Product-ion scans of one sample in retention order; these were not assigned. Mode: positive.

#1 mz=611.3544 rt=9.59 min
Major (over 30%): 611.3534 | Moderate (5 to 30%): 86.0962, 112.0860, 158.0927, 211.1166, 229.1301 | Minor (up to 5%): 115.0864

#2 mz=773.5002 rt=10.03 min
Major (over 30%): 201.1233, 283.1291, 301.1395, 398.2423, 773.5015 | Moderate (5 to 30%): 84.0809, 184.0969, 273.2534, 473.3703, 501.2556

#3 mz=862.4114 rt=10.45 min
Major (over 30%): 862.4099 | Moderate (5 to 30%): 201.1235, 301.1390, 859.5712 | Minor (up to 5%): 341.3160

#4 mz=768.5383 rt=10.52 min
Major (over 30%): 376.2592, 393.2859, 398.2412

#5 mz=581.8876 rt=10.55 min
Major (over 30%): 201.1232, 376.2593 | Moderate (5 to 30%): 84.0802, 102.0909, 283.1281, 287.2692, 301.1400, 487.3855, 501.2543 | Minor (up to 5%): 395.2326

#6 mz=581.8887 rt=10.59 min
Major (over 30%): 201.1230, 376.2594 | Moderate (5 to 30%): 84.0806, 102.0908, 283.1288, 301.1391 | Minor (up to 5%): 165.1030

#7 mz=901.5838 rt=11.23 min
Major (over 30%): 201.1230, 283.1284, 301.1389, 901.5829 | Moderate (5 to 30%): 84.0807, 102.0910, 183.1124, 367.3310, 401.2373, 501.2548

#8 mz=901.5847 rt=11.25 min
Major (over 30%): 201.1230, 283.1286, 301.1390, 901.5828 | Moderate (5 to 30%): 84.0807, 102.0911, 202.1262, 367.3320, 401.2387, 501.2547

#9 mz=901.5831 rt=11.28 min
Major (over 30%): 201.1234, 283.1295, 301.1395, 901.5853 | Moderate (5 to 30%): 84.0807, 102.0913, 165.1028, 367.3323, 401.2410, 501.2556

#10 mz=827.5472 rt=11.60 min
Major (over 30%): 201.1227, 283.1284, 301.1389, 827.5456 | Moderate (5 to 30%): 84.0807, 102.0911, 202.1262, 327.3003, 501.2539, 527.4155

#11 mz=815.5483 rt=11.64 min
Major (over 30%): 201.1231, 283.1287, 301.1390, 815.5462 | Moderate (5 to 30%): 84.0805, 184.0970, 202.1260, 315.3004, 501.2546, 515.4156

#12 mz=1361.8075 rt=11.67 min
Major (over 30%): 299.2579, 440.2770 | Moderate (5 to 30%): 879.5453 | Minor (up to 5%): 1361.8119

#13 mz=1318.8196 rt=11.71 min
Major (over 30%): 299.2580, 440.2769 | Moderate (5 to 30%): 879.5458, 1318.8138

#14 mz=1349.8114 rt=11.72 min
Major (over 30%): 299.2578, 440.2768, 879.5461

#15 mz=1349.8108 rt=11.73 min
Major (over 30%): 299.2579, 440.2771, 879.5463

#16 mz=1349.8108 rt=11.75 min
Major (over 30%): 299.2578, 440.2767, 879.5450 | Minor (up to 5%): 1349.8098

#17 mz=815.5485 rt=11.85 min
Major (over 30%): 201.1230, 283.1285, 301.1387, 815.5466 | Moderate (5 to 30%): 84.0802, 102.0910, 202.1260, 315.3004, 501.2552, 515.4154

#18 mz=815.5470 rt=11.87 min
Major (over 30%): 201.1227, 283.1284, 301.1396, 815.5446 | Moderate (5 to 30%): 84.0804, 102.0913, 165.1018, 184.0720, 315.2993, 501.2529

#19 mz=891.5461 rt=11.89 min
Major (over 30%): 299.2583, 311.2581 | Moderate (5 to 30%): 216.0626, 268.2629, 280.2631, 300.2610, 312.2609, 379.2235, 440.2765, 452.2760

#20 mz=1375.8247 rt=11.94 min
Major (over 30%): 440.2768, 879.5451 | Moderate (5 to 30%): 299.2581, 422.2662 | Minor (up to 5%): 1375.8253

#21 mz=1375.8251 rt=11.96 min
Major (over 30%): 440.2766, 879.5452 | Moderate (5 to 30%): 299.2577, 422.2661 | Minor (up to 5%): 1375.8243

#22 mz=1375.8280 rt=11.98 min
Major (over 30%): 440.2768, 879.5446 | Moderate (5 to 30%): 299.2574, 422.2660 | Minor (up to 5%): 1375.8239

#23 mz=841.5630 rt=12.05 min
Major (over 30%): 201.1230, 283.1285, 301.1392, 841.5631 | Moderate (5 to 30%): 84.0803, 102.0912, 202.1263, 341.3159, 501.2548, 541.4319

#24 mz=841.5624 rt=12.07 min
Major (over 30%): 201.1228, 283.1282, 301.1388, 841.5623 | Moderate (5 to 30%): 84.0804, 102.0911, 202.1260, 341.3154, 501.2549, 541.4315

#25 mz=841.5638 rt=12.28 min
Major (over 30%): 201.1230, 283.1284, 301.1389, 841.5625 | Moderate (5 to 30%): 84.0805, 102.0911, 202.1258, 341.3159, 501.2550, 541.4318

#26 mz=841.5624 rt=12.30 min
Major (over 30%): 201.1229, 283.1283, 301.1391, 841.5624 | Moderate (5 to 30%): 84.0804, 102.0909, 184.0965, 341.3164, 501.2550, 541.4314

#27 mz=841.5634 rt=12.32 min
Major (over 30%): 201.1228, 283.1287, 301.1390, 841.5620 | Moderate (5 to 30%): 84.0804, 102.0908, 183.1124, 341.3157, 501.2548, 541.4315

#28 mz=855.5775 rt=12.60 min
Major (over 30%): 201.1230, 283.1286, 301.1391, 855.5783 | Moderate (5 to 30%): 84.0806, 102.0912, 202.1259, 355.3316, 501.2545, 555.4468

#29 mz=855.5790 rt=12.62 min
Major (over 30%): 201.1230, 283.1286, 301.1390, 855.5779 | Moderate (5 to 30%): 84.0805, 184.0963, 202.1263, 355.3313, 501.2554, 555.4466

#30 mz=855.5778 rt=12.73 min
Major (over 30%): 201.1230, 283.1284, 301.1389, 855.5789 | Moderate (5 to 30%): 84.0803, 202.1257, 302.1419, 355.3314, 501.2543, 555.4471

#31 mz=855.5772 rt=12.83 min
Major (over 30%): 201.1232, 283.1288, 301.1394, 855.5784 | Moderate (5 to 30%): 84.0806, 102.0914, 165.1019, 355.3320, 501.2553, 555.4474

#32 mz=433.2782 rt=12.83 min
Major (over 30%): 84.0808, 383.2708, 433.2793 | Moderate (5 to 30%): 102.0914, 179.1030, 197.1145, 201.1238, 241.1039, 274.2079, 301.1396

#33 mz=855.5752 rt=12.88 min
Major (over 30%): 201.1229, 283.1287, 301.1391, 855.5779 | Moderate (5 to 30%): 84.0803, 102.0911, 355.3312, 501.2543, 555.4460, 843.5781

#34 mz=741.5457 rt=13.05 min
Major (over 30%): 100.0753, 181.0971, 201.1234, 741.5465 | Moderate (5 to 30%): 84.0805, 102.0910, 199.1083, 283.1293, 343.3322, 399.2246

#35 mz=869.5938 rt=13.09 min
Major (over 30%): 201.1229, 283.1284, 301.1389, 869.5947 | Moderate (5 to 30%): 84.0804, 202.1261, 369.3473, 401.2395, 501.2552, 569.4631

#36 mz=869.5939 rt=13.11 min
Major (over 30%): 201.1229, 283.1284, 301.1389, 869.5949 | Moderate (5 to 30%): 84.0803, 202.1257, 302.1422, 369.3470, 501.2547, 569.4631

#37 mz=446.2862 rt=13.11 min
Major (over 30%): 84.0803, 396.2777, 446.2854 | Moderate (5 to 30%): 102.0909, 179.1026, 197.1133, 223.0919, 241.1035, 259.1136, 397.2784

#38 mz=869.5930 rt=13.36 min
Major (over 30%): 201.1230, 283.1285, 301.1390, 869.5937 | Moderate (5 to 30%): 84.0803, 102.0912, 202.1262, 369.3472, 501.2542, 569.4635

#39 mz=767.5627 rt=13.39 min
Major (over 30%): 181.0968, 201.1228, 767.5634 | Moderate (5 to 30%): 84.0805, 100.0752, 199.1076, 283.1285, 369.3474, 399.2231, 569.4627

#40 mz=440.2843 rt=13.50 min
Major (over 30%): 84.0804, 390.2776, 440.2848 | Moderate (5 to 30%): 102.0913, 179.1027, 197.1136, 223.0929, 241.1035, 281.2148, 299.2576

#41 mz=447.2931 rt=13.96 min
Major (over 30%): 84.0804, 397.2849, 447.2932 | Moderate (5 to 30%): 102.0912, 179.1026, 197.1132, 201.1222, 241.1028, 288.2224 | Minor (up to 5%): 323.1951

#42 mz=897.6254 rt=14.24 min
Major (over 30%): 201.1229, 283.1284, 301.1389, 897.6255 | Moderate (5 to 30%): 84.0806, 102.0908, 397.3783, 401.2393, 501.2551, 597.4955

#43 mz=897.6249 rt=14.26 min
Major (over 30%): 201.1230, 283.1284, 301.1389, 897.6254 | Moderate (5 to 30%): 84.0803, 102.0909, 397.3785, 401.2393, 501.2547, 597.4937

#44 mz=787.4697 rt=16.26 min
Major (over 30%): 184.0729, 195.0024, 787.4717 | Moderate (5 to 30%): 109.1016, 289.2159, 613.4828 | Minor (up to 5%): 81.0694, 95.0851, 345.2418

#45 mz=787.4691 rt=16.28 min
Major (over 30%): 184.0733, 195.0029, 787.4725 | Moderate (5 to 30%): 289.2171, 613.4833 | Minor (up to 5%): 95.0857, 121.1006

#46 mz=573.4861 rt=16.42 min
Major (over 30%): 573.4860 | Moderate (5 to 30%): 81.0698, 95.0851, 109.1003 | Minor (up to 5%): 67.0538

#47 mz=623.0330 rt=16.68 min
Major (over 30%): 393.9703, 540.0062, 558.0182, 623.0310 | Moderate (5 to 30%): 211.1325, 289.9430, 331.9536, 351.9599, 413.9770, 455.9879

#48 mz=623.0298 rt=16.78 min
Major (over 30%): 393.9706, 455.9886, 540.0051, 623.0320 | Moderate (5 to 30%): 211.1328, 289.9442, 331.9540, 351.9583, 413.9769, 558.0164

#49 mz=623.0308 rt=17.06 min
Major (over 30%): 155.0104, 211.1331, 383.1469, 540.0063, 623.0309 | Moderate (5 to 30%): 109.1009, 331.9548, 365.1357, 393.9709, 455.9883

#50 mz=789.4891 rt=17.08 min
Major (over 30%): 184.0728, 195.0022 | Moderate (5 to 30%): 789.4877 | Minor (up to 5%): 86.0959, 786.5970

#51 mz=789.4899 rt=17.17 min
Major (over 30%): 184.0733, 195.0027 | Moderate (5 to 30%): 789.4877 | Minor (up to 5%): 86.0954

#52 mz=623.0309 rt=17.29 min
Major (over 30%): 393.9706, 455.9873, 540.0056, 558.0168, 623.0317 | Moderate (5 to 30%): 211.1326, 289.9426, 331.9530, 351.9605, 413.9770

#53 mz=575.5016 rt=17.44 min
Major (over 30%): 95.0849, 575.5024 | Moderate (5 to 30%): 81.0694, 109.1010 | Minor (up to 5%): 67.0547

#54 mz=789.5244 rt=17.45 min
Major (over 30%): 184.0732, 195.0029 | Moderate (5 to 30%): 95.0848, 507.4040, 787.5090 | Minor (up to 5%): 81.0693, 121.1006

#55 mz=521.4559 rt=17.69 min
Major (over 30%): 521.4555 | Moderate (5 to 30%): 81.0695, 95.0850, 109.1008 | Minor (up to 5%): 69.0697, 123.1171

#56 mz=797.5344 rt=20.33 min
Major (over 30%): 184.0734 | Moderate (5 to 30%): 86.0964, 187.1068, 797.5306

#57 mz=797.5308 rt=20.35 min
Major (over 30%): 184.0730 | Moderate (5 to 30%): 797.5316 | Minor (up to 5%): 86.0966, 187.1075

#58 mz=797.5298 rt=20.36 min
Major (over 30%): 184.0730, 797.5303 | Moderate (5 to 30%): 86.0964 | Minor (up to 5%): 409.1992

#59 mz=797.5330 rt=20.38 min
Major (over 30%): 184.0733, 797.5309 | Minor (up to 5%): 86.0962, 409.1978

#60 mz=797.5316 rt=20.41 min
Major (over 30%): 184.0732, 797.5317 | Moderate (5 to 30%): 409.2007 | Minor (up to 5%): 86.0966, 477.2622

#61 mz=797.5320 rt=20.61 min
Major (over 30%): 184.0735 | Moderate (5 to 30%): 797.5322 | Minor (up to 5%): 86.0966

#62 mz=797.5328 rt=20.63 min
Major (over 30%): 184.0731 | Moderate (5 to 30%): 797.5301 | Minor (up to 5%): 86.0962

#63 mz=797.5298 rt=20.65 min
Major (over 30%): 184.0729 | Moderate (5 to 30%): 797.5314 | Minor (up to 5%): 86.0963

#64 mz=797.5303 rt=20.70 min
Major (over 30%): 184.0734 | Moderate (5 to 30%): 409.1985, 795.5161, 797.5289 | Minor (up to 5%): 86.0970

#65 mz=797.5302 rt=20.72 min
Major (over 30%): 184.0735 | Moderate (5 to 30%): 409.1997, 795.5169, 797.5317 | Minor (up to 5%): 86.0962

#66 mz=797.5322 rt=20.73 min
Major (over 30%): 184.0734 | Moderate (5 to 30%): 409.1991, 795.5172, 797.5314 | Minor (up to 5%): 86.0963

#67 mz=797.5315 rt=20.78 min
Major (over 30%): 184.0728 | Moderate (5 to 30%): 795.5156, 797.5283 | Minor (up to 5%): 86.0959

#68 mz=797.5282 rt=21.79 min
Major (over 30%): 184.0733 | Moderate (5 to 30%): 797.5331 | Minor (up to 5%): 86.0957

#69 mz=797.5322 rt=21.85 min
Major (over 30%): 184.0729 | Moderate (5 to 30%): 797.5325

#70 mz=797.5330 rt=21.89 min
Major (over 30%): 184.0728 | Moderate (5 to 30%): 797.5317

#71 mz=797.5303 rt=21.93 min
Major (over 30%): 184.0728 | Moderate (5 to 30%): 195.0018, 797.5320 | Minor (up to 5%): 86.0961

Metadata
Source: Pleionea
Acquired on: impact II
Preparation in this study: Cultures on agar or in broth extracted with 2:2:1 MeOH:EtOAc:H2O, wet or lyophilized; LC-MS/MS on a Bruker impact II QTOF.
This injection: medium: agar; extract: Lyophilized; strain: CnH1-48
Dataset: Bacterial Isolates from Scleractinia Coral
